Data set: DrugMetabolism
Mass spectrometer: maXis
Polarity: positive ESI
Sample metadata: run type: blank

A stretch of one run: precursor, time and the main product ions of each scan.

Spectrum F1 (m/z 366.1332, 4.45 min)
#M/Z | Abundance (%)
239.997 | 64
243.099 | 100
253.164 | 52
265.096 | 73
267.847 | 55
270.999 | 67
329.220 | 85
345.026 | 82
347.186 | 70
363.974 | 61

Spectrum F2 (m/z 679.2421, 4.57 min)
#M/Z | Abundance (%)
116.916 | 5
304.985 | 8
337.062 | 8
337.107 | 34
338.074 | 7
338.113 | 11
341.162 | 6
361.206 | 5
362.154 | 6
365.133 | 100
366.141 | 27
532.982 | 6
553.018 | 5
598.324 | 6
649.533 | 7
658.972 | 5
659.188 | 8
676.409 | 6

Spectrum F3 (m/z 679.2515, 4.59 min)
#M/Z | Abundance (%)
128.991 | 6
198.903 | 4
216.938 | 4
283.111 | 4
337.105 | 49
338.109 | 5
363.237 | 4
365.137 | 100
366.146 | 14
381.813 | 5
422.325 | 4
430.897 | 5
488.713 | 5
534.340 | 4
546.297 | 4
571.792 | 4
654.032 | 5
677.121 | 4

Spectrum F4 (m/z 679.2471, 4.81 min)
#M/Z | Abundance (%)
247.827 | 10
272.973 | 7
316.914 | 7
319.098 | 9
337.068 | 8
337.106 | 77
338.100 | 5
363.209 | 6
365.134 | 100
366.142 | 64
384.034 | 10
392.306 | 8
397.018 | 6
528.303 | 7
532.972 | 9
559.005 | 7
582.124 | 9

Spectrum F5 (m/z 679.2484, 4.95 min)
#M/Z | Abundance (%)
283.017 | 8
316.953 | 6
316.993 | 7
337.103 | 94
338.108 | 10
339.110 | 7
340.874 | 6
352.852 | 10
359.224 | 5
365.137 | 100
366.142 | 19
421.062 | 5
421.261 | 6
471.425 | 8
570.361 | 5
581.875 | 5
584.475 | 8
677.481 | 7

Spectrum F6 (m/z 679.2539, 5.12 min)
#M/Z | Abundance (%)
123.115 | 5
137.128 | 3
289.141 | 6
291.230 | 6
332.384 | 4
337.101 | 44
338.103 | 11
339.104 | 4
353.279 | 5
364.877 | 5
365.070 | 4
365.139 | 100
366.142 | 16
367.138 | 5
400.990 | 7
575.044 | 4
676.665 | 5
677.669 | 4

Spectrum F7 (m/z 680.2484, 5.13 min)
#M/Z | Abundance (%)
121.015 | 7
184.038 | 5
220.999 | 5
271.016 | 7
282.846 | 6
311.295 | 6
337.072 | 5
337.108 | 50
338.104 | 22
339.114 | 6
365.138 | 100
366.075 | 8
366.145 | 24
425.327 | 6
474.960 | 5
677.372 | 6
677.432 | 12
678.255 | 5

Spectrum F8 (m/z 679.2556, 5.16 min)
#M/Z | Abundance (%)
146.092 | 9
280.275 | 5
337.103 | 70
338.107 | 14
344.238 | 5
364.189 | 4
364.947 | 5
365.139 | 100
366.133 | 19
367.135 | 7
367.169 | 8
510.778 | 4
555.356 | 5
583.433 | 6
608.157 | 5
646.396 | 4
659.177 | 7
663.425 | 6

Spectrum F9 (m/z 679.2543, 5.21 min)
#M/Z | Abundance (%)
131.064 | 3
194.935 | 4
304.173 | 4
309.110 | 4
337.101 | 49
338.112 | 9
365.137 | 100
366.138 | 39
367.144 | 9
368.149 | 5
400.170 | 5
416.993 | 4
419.087 | 4
439.229 | 7
588.712 | 6
601.526 | 4
660.659 | 6
661.356 | 4

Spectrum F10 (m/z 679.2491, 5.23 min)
#M/Z | Abundance (%)
243.091 | 7
337.107 | 47
337.878 | 5
338.110 | 8
365.134 | 100
366.142 | 15
366.187 | 6
411.196 | 5
498.724 | 6
512.999 | 7
543.098 | 6
545.533 | 5
575.953 | 10
602.116 | 5
617.048 | 5
663.534 | 6
675.534 | 5
677.491 | 11

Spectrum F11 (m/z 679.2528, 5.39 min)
#M/Z | Abundance (%)
115.081 | 3
236.959 | 6
259.125 | 4
275.112 | 5
277.045 | 3
286.814 | 5
337.030 | 3
337.106 | 53
338.110 | 7
338.176 | 5
353.279 | 6
353.314 | 4
359.256 | 4
365.136 | 100
366.137 | 25
455.773 | 4
513.154 | 3
662.455 | 4

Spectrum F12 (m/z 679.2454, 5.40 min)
#M/Z | Abundance (%)
255.125 | 4
265.137 | 4
337.102 | 50
338.100 | 17
339.107 | 5
353.264 | 4
365.076 | 5
365.138 | 100
366.143 | 20
369.288 | 4
415.230 | 3
501.849 | 3
509.874 | 3
573.062 | 4
640.944 | 4
663.144 | 7
676.915 | 4
677.576 | 4

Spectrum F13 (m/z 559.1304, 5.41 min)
#M/Z | Abundance (%)
207.031 | 1
223.062 | 4
224.062 | 2
225.058 | 2
227.033 | 2
229.014 | 1
238.105 | 1
285.016 | 1
291.024 | 1
300.065 | 1
301.057 | 2
355.055 | 2
357.065 | 5
371.101 | 2
372.100 | 4
373.094 | 5
374.104 | 1
559.131 | 100

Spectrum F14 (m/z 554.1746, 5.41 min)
#M/Z | Abundance (%)
223.061 | 70
223.093 | 11
224.059 | 12
225.057 | 15
267.003 | 13
281.051 | 14
285.002 | 42
297.079 | 20
299.061 | 39
300.060 | 12
310.835 | 10
355.069 | 85
356.067 | 13
357.071 | 10
371.106 | 100
372.106 | 30
445.138 | 12
551.640 | 32

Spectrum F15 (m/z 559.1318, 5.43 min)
#M/Z | Abundance (%)
123.009 | 1
213.777 | 1
223.064 | 2
225.049 | 1
225.072 | 2
283.054 | 1
297.082 | 1
299.089 | 2
321.173 | 1
323.918 | 1
357.080 | 2
358.062 | 1
371.097 | 3
372.098 | 1
373.097 | 6
374.100 | 2
446.727 | 1
559.131 | 100

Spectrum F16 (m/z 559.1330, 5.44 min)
#M/Z | Abundance (%)
152.102 | 2
213.106 | 3
214.784 | 5
223.061 | 3
224.062 | 3
225.040 | 3
226.069 | 2
243.013 | 4
259.091 | 4
301.054 | 3
342.768 | 3
356.066 | 3
358.091 | 4
373.099 | 6
391.025 | 5
392.979 | 3
534.147 | 3
559.129 | 100

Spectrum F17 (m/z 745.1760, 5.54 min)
#M/Z | Abundance (%)
117.086 | 25
175.126 | 12
195.153 | 17
204.153 | 11
235.206 | 11
278.161 | 13
299.049 | 12
369.916 | 15
445.260 | 15
525.349 | 19
555.367 | 12
612.402 | 13
648.176 | 11
658.477 | 13
720.513 | 15
739.543 | 13
743.173 | 13
745.185 | 100

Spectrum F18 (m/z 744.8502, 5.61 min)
#M/Z | Abundance (%)
117.086 | 9
175.130 | 11
176.229 | 6
177.937 | 9
213.121 | 8
233.169 | 17
235.999 | 6
261.137 | 6
337.105 | 12
427.285 | 6
431.195 | 8
447.975 | 7
457.022 | 6
526.961 | 7
679.463 | 7
742.436 | 7
742.609 | 9
744.852 | 100

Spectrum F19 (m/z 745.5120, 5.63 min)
#M/Z | Abundance (%)
87.037 | 11
115.074 | 17
175.127 | 18
204.157 | 9
233.178 | 12
325.273 | 11
325.889 | 11
331.232 | 10
409.790 | 10
447.293 | 10
541.391 | 10
554.883 | 10
612.449 | 11
641.879 | 11
737.502 | 12
743.195 | 11
743.536 | 20
745.513 | 100

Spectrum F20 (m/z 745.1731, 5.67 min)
#M/Z | Abundance (%)
137.106 | 7
166.129 | 7
177.141 | 6
215.147 | 7
233.171 | 13
259.848 | 6
291.218 | 24
305.874 | 6
357.215 | 6
380.750 | 6
467.319 | 7
475.279 | 6
582.370 | 6
679.465 | 8
734.413 | 7
737.522 | 8
743.182 | 10
745.176 | 100

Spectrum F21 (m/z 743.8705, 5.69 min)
#M/Z | Abundance (%)
115.069 | 50
215.144 | 100
234.185 | 54
246.053 | 57
325.215 | 48
328.906 | 46
359.183 | 54
365.131 | 84
372.111 | 50
432.810 | 45
444.792 | 45
445.284 | 62
467.333 | 46
496.338 | 68
526.360 | 46
576.111 | 55
579.455 | 48
628.608 | 48

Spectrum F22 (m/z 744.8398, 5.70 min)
#M/Z | Abundance (%)
117.089 | 43
175.130 | 11
176.135 | 11
204.151 | 19
233.171 | 20
235.155 | 11
305.871 | 41
337.107 | 13
342.914 | 12
344.894 | 11
351.716 | 12
407.335 | 11
525.877 | 19
568.085 | 11
583.394 | 11
641.976 | 13
720.108 | 13
744.845 | 100

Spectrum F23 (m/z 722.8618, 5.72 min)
#M/Z | Abundance (%)
87.039 | 15
99.072 | 23
101.091 | 31
108.079 | 47
115.072 | 33
117.085 | 100
137.101 | 13
159.135 | 14
166.123 | 16
175.131 | 72
195.146 | 27
204.152 | 30
224.165 | 19
233.169 | 26
234.172 | 13
291.223 | 14
349.259 | 26
483.361 | 16

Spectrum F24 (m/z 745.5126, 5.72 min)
#M/Z | Abundance (%)
117.086 | 20
137.100 | 13
157.098 | 12
166.123 | 14
175.128 | 10
195.141 | 10
233.173 | 13
305.880 | 14
325.218 | 9
337.101 | 11
360.753 | 10
437.274 | 14
460.984 | 8
633.881 | 10
680.460 | 9
737.494 | 8
743.525 | 15
745.509 | 100

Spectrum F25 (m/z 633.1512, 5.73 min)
#M/Z | Abundance (%)
223.062 | 6
224.061 | 2
225.060 | 3
268.994 | 2
298.085 | 3
299.063 | 4
337.104 | 3
355.061 | 2
356.068 | 4
357.070 | 10
361.023 | 3
371.100 | 9
372.094 | 6
373.099 | 10
374.103 | 6
446.128 | 2
447.118 | 4
633.149 | 100

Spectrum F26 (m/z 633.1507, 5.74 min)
#M/Z | Abundance (%)
223.062 | 6
224.069 | 3
225.059 | 7
227.039 | 2
298.078 | 2
299.072 | 2
301.061 | 2
355.064 | 3
357.070 | 9
359.066 | 3
371.102 | 4
372.092 | 5
373.097 | 6
375.076 | 2
432.085 | 3
447.124 | 2
448.131 | 2
633.150 | 100

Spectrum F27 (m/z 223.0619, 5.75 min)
#M/Z | Abundance (%)
139.946 | 29
156.951 | 39
159.941 | 21
200.964 | 49
204.087 | 25
207.017 | 29
209.041 | 44
210.010 | 27
223.061 | 100

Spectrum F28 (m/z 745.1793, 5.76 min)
#M/Z | Abundance (%)
108.084 | 8
115.079 | 5
117.081 | 8
137.045 | 4
137.104 | 10
175.131 | 12
195.149 | 9
224.164 | 5
233.171 | 7
273.190 | 4
291.212 | 5
305.870 | 6
325.214 | 7
426.288 | 4
738.514 | 4
743.199 | 8
743.523 | 5
745.177 | 100

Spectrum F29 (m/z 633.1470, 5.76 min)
#M/Z | Abundance (%)
108.068 | 6
195.149 | 9
251.129 | 7
257.059 | 7
337.106 | 7
342.753 | 8
357.073 | 6
359.058 | 6
372.107 | 9
373.104 | 24
374.101 | 6
448.116 | 7
464.950 | 6
479.801 | 9
514.359 | 7
620.325 | 8
631.249 | 7
633.151 | 100

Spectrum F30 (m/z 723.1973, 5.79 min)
#M/Z | Abundance (%)
87.039 | 19
99.075 | 23
101.092 | 18
108.080 | 72
115.071 | 25
117.086 | 79
135.097 | 15
137.101 | 34
157.117 | 29
166.126 | 39
175.131 | 100
195.147 | 23
204.154 | 20
233.174 | 67
234.175 | 16
291.216 | 30
350.267 | 11
663.462 | 15

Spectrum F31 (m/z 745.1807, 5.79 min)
#M/Z | Abundance (%)
115.072 | 5
117.088 | 9
167.130 | 4
175.125 | 8
186.116 | 5
233.171 | 8
262.194 | 5
267.842 | 4
337.105 | 4
467.305 | 5
496.842 | 4
497.329 | 4
516.498 | 4
525.364 | 5
554.381 | 4
706.693 | 4
743.375 | 5
745.174 | 100

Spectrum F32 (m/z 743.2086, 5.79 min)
#M/Z | Abundance (%)
115.073 | 51
157.116 | 42
175.128 | 45
233.175 | 100
273.182 | 45
290.161 | 42
294.214 | 47
302.707 | 68
325.228 | 43
353.271 | 57
411.264 | 43
441.295 | 40
444.789 | 45
497.325 | 42
525.843 | 42
629.196 | 48
699.031 | 40
713.872 | 51

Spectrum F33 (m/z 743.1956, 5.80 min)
#M/Z | Abundance (%)
83.086 | 33
99.075 | 56
101.086 | 33
117.085 | 62
157.118 | 44
166.128 | 37
175.131 | 100
217.177 | 34
233.178 | 95
268.839 | 35
338.097 | 45
355.069 | 47
409.276 | 35
467.803 | 85
483.354 | 60
554.876 | 56
679.455 | 36
691.934 | 42

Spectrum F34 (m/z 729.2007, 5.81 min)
#M/Z | Abundance (%)
108.082 | 49
117.086 | 100
137.104 | 51
166.125 | 42
175.131 | 75
186.125 | 46
195.802 | 31
215.144 | 59
233.174 | 39
244.166 | 28
273.194 | 34
279.197 | 31
447.293 | 32
448.293 | 32
505.332 | 56
563.380 | 36
621.413 | 38
679.457 | 32

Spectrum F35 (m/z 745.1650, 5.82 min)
#M/Z | Abundance (%)
99.074 | 27
101.091 | 25
108.079 | 28
117.086 | 100
137.102 | 42
157.120 | 27
159.136 | 41
166.126 | 67
175.129 | 84
233.175 | 74
235.170 | 22
262.195 | 36
325.229 | 25
438.287 | 22
466.293 | 25
483.345 | 25
496.330 | 23
743.192 | 28

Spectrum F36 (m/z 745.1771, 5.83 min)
#M/Z | Abundance (%)
99.077 | 9
108.082 | 5
115.075 | 6
117.086 | 21
159.135 | 6
175.128 | 21
233.170 | 14
273.189 | 7
291.222 | 9
302.206 | 5
337.112 | 6
363.917 | 7
380.243 | 5
467.312 | 7
545.359 | 7
737.503 | 6
743.520 | 12
745.181 | 100

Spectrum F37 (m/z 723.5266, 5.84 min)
#M/Z | Abundance (%)
87.036 | 17
99.075 | 20
101.091 | 23
108.080 | 36
115.071 | 49
117.086 | 100
137.103 | 29
157.117 | 16
159.131 | 13
166.124 | 32
175.130 | 71
195.147 | 11
233.172 | 49
262.194 | 16
291.213 | 33
407.303 | 10
541.395 | 9
663.450 | 9

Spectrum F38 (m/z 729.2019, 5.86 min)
#M/Z | Abundance (%)
99.076 | 39
101.089 | 29
108.081 | 60
117.086 | 69
137.105 | 37
157.120 | 40
166.129 | 35
175.131 | 70
186.120 | 50
195.146 | 61
215.144 | 58
224.174 | 26
233.175 | 100
235.160 | 26
254.180 | 25
389.251 | 24
447.294 | 45
514.354 | 25

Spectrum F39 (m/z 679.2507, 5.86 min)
#M/Z | Abundance (%)
81.029 | 3
190.909 | 3
206.143 | 4
227.151 | 3
291.256 | 2
337.064 | 4
337.106 | 35
338.095 | 4
343.770 | 3
350.265 | 4
365.081 | 6
365.137 | 100
366.140 | 31
611.273 | 3
676.657 | 5
677.467 | 3
677.568 | 8
677.669 | 5

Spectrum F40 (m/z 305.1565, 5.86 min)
#M/Z | Abundance (%)
80.949 | 6
165.115 | 7
173.067 | 7
211.892 | 6
226.876 | 5
235.239 | 6
253.899 | 7
262.030 | 5
262.832 | 5
280.907 | 7
281.901 | 5
282.901 | 5
302.948 | 5
303.139 | 9
305.156 | 100

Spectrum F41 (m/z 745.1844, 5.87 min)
#M/Z | Abundance (%)
99.074 | 9
101.091 | 4
108.080 | 7
115.071 | 9
117.086 | 16
137.104 | 8
175.131 | 8
206.140 | 6
215.145 | 6
232.113 | 5
233.178 | 8
267.175 | 4
380.243 | 6
483.353 | 5
743.193 | 4
743.512 | 7
743.551 | 4
745.179 | 100

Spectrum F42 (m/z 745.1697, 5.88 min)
#M/Z | Abundance (%)
87.037 | 4
99.074 | 5
115.070 | 6
117.088 | 14
137.102 | 7
175.128 | 7
195.146 | 5
233.172 | 8
273.189 | 4
291.217 | 8
369.245 | 5
389.261 | 4
409.272 | 4
483.351 | 4
496.334 | 4
743.189 | 5
743.527 | 5
745.180 | 100

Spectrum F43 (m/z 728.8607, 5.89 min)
#M/Z | Abundance (%)
87.039 | 32
99.075 | 31
108.080 | 43
117.086 | 100
137.101 | 31
157.119 | 39
166.125 | 39
175.130 | 78
195.145 | 30
215.148 | 49
224.167 | 25
233.177 | 41
273.183 | 33
291.215 | 34
337.106 | 71
389.257 | 30
505.337 | 34
563.375 | 32

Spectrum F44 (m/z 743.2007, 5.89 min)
#M/Z | Abundance (%)
117.090 | 46
159.136 | 44
175.132 | 96
186.121 | 59
193.769 | 62
195.146 | 63
215.153 | 42
233.172 | 56
244.169 | 39
291.216 | 100
436.824 | 38
465.342 | 35
467.811 | 42
497.330 | 44
525.348 | 37
639.216 | 38
735.645 | 49
738.513 | 40

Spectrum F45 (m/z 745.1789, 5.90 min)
#M/Z | Abundance (%)
99.076 | 4
115.071 | 9
117.085 | 12
118.090 | 4
137.102 | 9
157.123 | 5
166.126 | 7
175.132 | 17
233.173 | 16
267.179 | 4
305.866 | 4
344.907 | 3
363.906 | 5
409.256 | 4
583.406 | 4
743.007 | 5
743.526 | 10
745.177 | 100

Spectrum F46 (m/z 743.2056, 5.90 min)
#M/Z | Abundance (%)
87.039 | 45
99.076 | 39
117.084 | 86
137.102 | 45
157.101 | 47
166.128 | 46
175.130 | 100
195.145 | 42
233.174 | 90
262.199 | 54
267.170 | 39
383.244 | 32
525.355 | 42
525.864 | 36
563.374 | 31
583.906 | 43
741.593 | 38
743.201 | 62

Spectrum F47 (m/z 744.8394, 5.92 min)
#M/Z | Abundance (%)
108.079 | 6
117.087 | 11
137.101 | 5
157.116 | 7
175.131 | 18
195.145 | 9
233.177 | 8
291.217 | 5
305.874 | 6
337.101 | 5
389.263 | 5
438.290 | 5
525.352 | 6
563.367 | 5
621.425 | 5
679.465 | 6
737.493 | 6
744.844 | 100

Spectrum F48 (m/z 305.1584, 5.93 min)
#M/Z | Abundance (%)
159.066 | 6
173.058 | 5
237.902 | 4
253.902 | 3
263.895 | 4
280.900 | 18
282.898 | 5
285.157 | 5
288.125 | 6
305.156 | 100

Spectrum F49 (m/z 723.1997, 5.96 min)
#M/Z | Abundance (%)
87.037 | 18
99.076 | 21
101.090 | 16
108.082 | 41
115.072 | 15
117.087 | 80
137.102 | 31
157.120 | 11
159.133 | 12
166.125 | 30
175.130 | 100
204.153 | 14
233.173 | 56
262.197 | 13
291.217 | 35
349.258 | 13
407.299 | 12
425.304 | 12

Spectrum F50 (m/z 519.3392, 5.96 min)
#M/Z | Abundance (%)
190.898 | 7
235.048 | 8
247.058 | 7
249.055 | 7
266.258 | 7
291.106 | 7
347.177 | 75
348.168 | 7
348.887 | 8
403.242 | 100
404.243 | 17
427.196 | 7
428.202 | 7
459.299 | 81
460.300 | 20
461.310 | 10
481.283 | 29
517.132 | 10

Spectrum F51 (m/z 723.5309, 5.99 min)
#M/Z | Abundance (%)
87.038 | 10
99.074 | 20
108.081 | 45
115.070 | 19
117.085 | 100
118.090 | 11
137.105 | 26
157.119 | 17
166.125 | 33
175.130 | 96
176.134 | 16
195.147 | 25
204.152 | 16
233.174 | 72
234.178 | 10
291.214 | 17
425.305 | 10
541.392 | 10

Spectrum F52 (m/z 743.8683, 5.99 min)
#M/Z | Abundance (%)
108.080 | 20
117.086 | 85
175.131 | 100
186.121 | 20
195.150 | 29
204.158 | 25
233.173 | 31
244.161 | 28
247.828 | 28
291.210 | 26
337.107 | 20
409.763 | 22
425.321 | 18
447.314 | 27
554.368 | 30
679.454 | 22
737.526 | 26
743.867 | 29

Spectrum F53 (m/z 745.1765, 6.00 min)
#M/Z | Abundance (%)
87.039 | 4
99.076 | 6
115.074 | 4
117.086 | 21
166.130 | 3
175.129 | 12
224.166 | 3
233.175 | 16
291.218 | 9
337.113 | 4
349.261 | 3
380.245 | 4
438.291 | 4
467.811 | 3
737.495 | 4
743.203 | 6
743.537 | 4
745.178 | 100

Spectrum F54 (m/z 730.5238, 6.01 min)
#M/Z | Abundance (%)
99.074 | 33
101.090 | 23
108.081 | 78
115.071 | 31
117.087 | 100
137.103 | 50
157.120 | 27
166.124 | 43
175.130 | 62
186.122 | 30
195.147 | 24
215.149 | 27
233.173 | 48
244.168 | 26
273.204 | 27
291.217 | 29
447.296 | 29
505.334 | 23

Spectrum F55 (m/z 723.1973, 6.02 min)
#M/Z | Abundance (%)
87.038 | 29
99.073 | 18
101.089 | 30
108.082 | 34
115.070 | 28
117.086 | 86
137.105 | 24
157.118 | 28
166.125 | 21
175.129 | 100
176.132 | 12
204.150 | 15
215.162 | 13
233.173 | 57
262.198 | 14
291.215 | 27
349.252 | 14
599.432 | 14

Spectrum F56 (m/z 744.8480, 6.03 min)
#M/Z | Abundance (%)
87.038 | 6
108.081 | 8
115.070 | 5
117.086 | 14
137.103 | 10
166.125 | 8
175.132 | 23
204.152 | 6
233.174 | 11
262.200 | 5
291.218 | 7
325.217 | 5
349.255 | 5
407.294 | 6
447.294 | 4
467.311 | 4
743.197 | 10
744.842 | 100

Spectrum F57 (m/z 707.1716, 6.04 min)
#M/Z | Abundance (%)
117.088 | 7
285.014 | 5
299.074 | 4
337.115 | 7
343.014 | 5
355.071 | 5
356.068 | 4
357.060 | 8
365.136 | 22
366.132 | 10
371.097 | 6
372.099 | 12
373.102 | 12
431.087 | 5
432.088 | 5
446.124 | 7
447.116 | 5
707.170 | 100

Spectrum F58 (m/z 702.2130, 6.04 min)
#M/Z | Abundance (%)
167.053 | 25
223.063 | 85
266.100 | 15
297.087 | 17
299.055 | 15
355.069 | 34
356.067 | 44
359.033 | 29
360.026 | 32
365.139 | 27
371.101 | 100
372.106 | 25
373.105 | 26
429.089 | 34
430.088 | 23
445.122 | 63
446.125 | 37
463.134 | 14

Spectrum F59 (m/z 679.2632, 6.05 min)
#M/Z | Abundance (%)
211.116 | 6
235.058 | 5
280.264 | 5
337.064 | 6
337.105 | 61
338.105 | 17
339.107 | 6
365.136 | 100
366.137 | 19
367.146 | 5
410.234 | 6
438.424 | 5
595.054 | 6
634.140 | 5
637.245 | 6
647.442 | 5
658.484 | 5
664.813 | 5

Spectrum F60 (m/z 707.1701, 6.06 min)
#M/Z | Abundance (%)
117.088 | 2
224.061 | 3
299.060 | 4
300.065 | 3
355.076 | 3
356.072 | 6
357.065 | 5
361.030 | 2
365.135 | 16
371.100 | 3
372.103 | 6
373.091 | 5
374.099 | 4
429.099 | 3
430.090 | 3
431.085 | 6
449.095 | 3
707.170 | 100

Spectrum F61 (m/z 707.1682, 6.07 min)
#M/Z | Abundance (%)
117.092 | 4
223.066 | 4
291.224 | 4
337.104 | 4
355.070 | 8
356.078 | 6
361.021 | 7
365.134 | 28
366.136 | 5
371.104 | 6
372.100 | 11
373.102 | 9
430.095 | 6
431.087 | 5
446.119 | 6
447.111 | 8
448.119 | 5
707.170 | 100

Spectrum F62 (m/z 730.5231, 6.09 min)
#M/Z | Abundance (%)
99.074 | 26
101.088 | 31
108.081 | 73
117.087 | 100
137.103 | 80
157.118 | 33
159.134 | 23
166.125 | 37
175.131 | 84
186.121 | 30
215.149 | 63
233.172 | 86
244.165 | 42
273.184 | 27
291.214 | 23
298.881 | 23
447.297 | 41
505.333 | 39

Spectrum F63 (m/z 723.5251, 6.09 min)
#M/Z | Abundance (%)
87.038 | 24
99.075 | 27
108.080 | 35
115.069 | 38
117.087 | 100
137.103 | 25
157.118 | 28
159.135 | 11
166.128 | 26
175.131 | 92
176.134 | 14
233.173 | 78
234.178 | 11
262.196 | 18
291.218 | 21
367.268 | 10
425.320 | 11
483.349 | 15

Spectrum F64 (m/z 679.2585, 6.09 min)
#M/Z | Abundance (%)
243.095 | 6
261.103 | 5
264.274 | 5
294.326 | 5
296.186 | 5
325.176 | 5
337.098 | 47
338.105 | 16
343.229 | 8
348.069 | 5
365.137 | 100
366.098 | 6
366.137 | 29
379.021 | 6
453.432 | 6
663.456 | 6
663.654 | 6
677.556 | 7

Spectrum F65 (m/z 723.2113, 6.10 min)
#M/Z | Abundance (%)
87.037 | 23
99.075 | 16
101.090 | 13
108.081 | 36
115.071 | 23
117.086 | 89
118.092 | 9
137.104 | 28
157.120 | 18
166.125 | 17
175.131 | 100
195.149 | 18
233.175 | 67
234.179 | 12
291.218 | 38
292.219 | 12
541.390 | 9
715.515 | 12

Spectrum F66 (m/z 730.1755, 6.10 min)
#M/Z | Abundance (%)
87.038 | 29
99.075 | 33
108.081 | 70
117.086 | 100
137.103 | 61
157.098 | 23
166.127 | 52
175.130 | 48
186.120 | 36
195.150 | 44
215.149 | 43
224.166 | 22
233.174 | 65
244.164 | 35
331.228 | 23
447.290 | 39
505.335 | 39
563.376 | 26

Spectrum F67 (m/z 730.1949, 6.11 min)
#M/Z | Abundance (%)
87.038 | 31
99.074 | 41
101.091 | 33
108.081 | 73
115.071 | 40
117.088 | 100
137.103 | 51
157.118 | 43
166.124 | 73
175.130 | 75
186.125 | 50
195.146 | 41
215.147 | 35
233.172 | 60
244.164 | 40
273.192 | 31
447.293 | 41
505.336 | 31

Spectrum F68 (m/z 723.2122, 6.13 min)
#M/Z | Abundance (%)
99.074 | 28
101.091 | 10
108.082 | 47
115.070 | 36
117.087 | 100
137.103 | 32
157.118 | 30
166.125 | 38
175.130 | 64
176.134 | 10
195.145 | 22
204.152 | 12
233.174 | 64
263.200 | 9
291.220 | 24
349.253 | 13
425.310 | 9
663.434 | 8

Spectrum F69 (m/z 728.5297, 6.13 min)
#M/Z | Abundance (%)
101.090 | 43
108.081 | 98
115.070 | 58
117.085 | 94
137.104 | 67
157.101 | 39
157.121 | 42
166.125 | 57
175.132 | 100
195.147 | 41
215.146 | 62
233.173 | 99
235.159 | 30
291.216 | 34
389.258 | 32
447.299 | 33
456.322 | 29
621.414 | 27

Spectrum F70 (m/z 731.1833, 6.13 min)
#M/Z | Abundance (%)
87.038 | 43
99.075 | 35
108.081 | 63
117.084 | 53
137.103 | 55
166.123 | 58
175.131 | 100
186.122 | 32
195.152 | 35
206.139 | 40
215.147 | 70
224.169 | 23
233.172 | 55
253.844 | 27
291.219 | 22
447.296 | 33
505.338 | 35
563.383 | 27

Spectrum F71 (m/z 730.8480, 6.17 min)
#M/Z | Abundance (%)
108.081 | 100
117.089 | 78
137.102 | 63
166.125 | 87
175.129 | 92
195.147 | 25
215.145 | 26
224.167 | 27
233.171 | 45
234.835 | 28
244.165 | 33
273.190 | 21
291.215 | 47
302.218 | 23
485.340 | 26
505.329 | 35
563.372 | 53
621.415 | 37

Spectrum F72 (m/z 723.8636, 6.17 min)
#M/Z | Abundance (%)
87.036 | 20
99.076 | 10
101.093 | 24
108.083 | 30
115.071 | 31
117.086 | 100
137.103 | 25
157.118 | 15
166.125 | 18
175.130 | 95
176.132 | 17
195.150 | 15
233.174 | 55
234.177 | 12
291.215 | 14
292.218 | 9
483.354 | 11
663.454 | 8

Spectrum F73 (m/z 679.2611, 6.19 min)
#M/Z | Abundance (%)
99.073 | 3
114.058 | 3
160.116 | 3
215.145 | 3
266.252 | 2
282.319 | 3
292.303 | 3
308.845 | 3
319.742 | 4
337.101 | 33
338.067 | 3
338.104 | 4
364.933 | 3
365.136 | 100
366.137 | 30
367.152 | 4
399.235 | 4
677.545 | 3

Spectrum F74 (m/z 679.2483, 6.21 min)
#M/Z | Abundance (%)
176.091 | 4
264.256 | 3
280.262 | 6
315.021 | 3
317.256 | 3
337.103 | 62
338.103 | 9
365.135 | 100
366.142 | 31
367.137 | 5
441.294 | 3
453.360 | 3
655.437 | 3
661.669 | 3
662.667 | 5
663.676 | 3
666.641 | 3
677.660 | 6
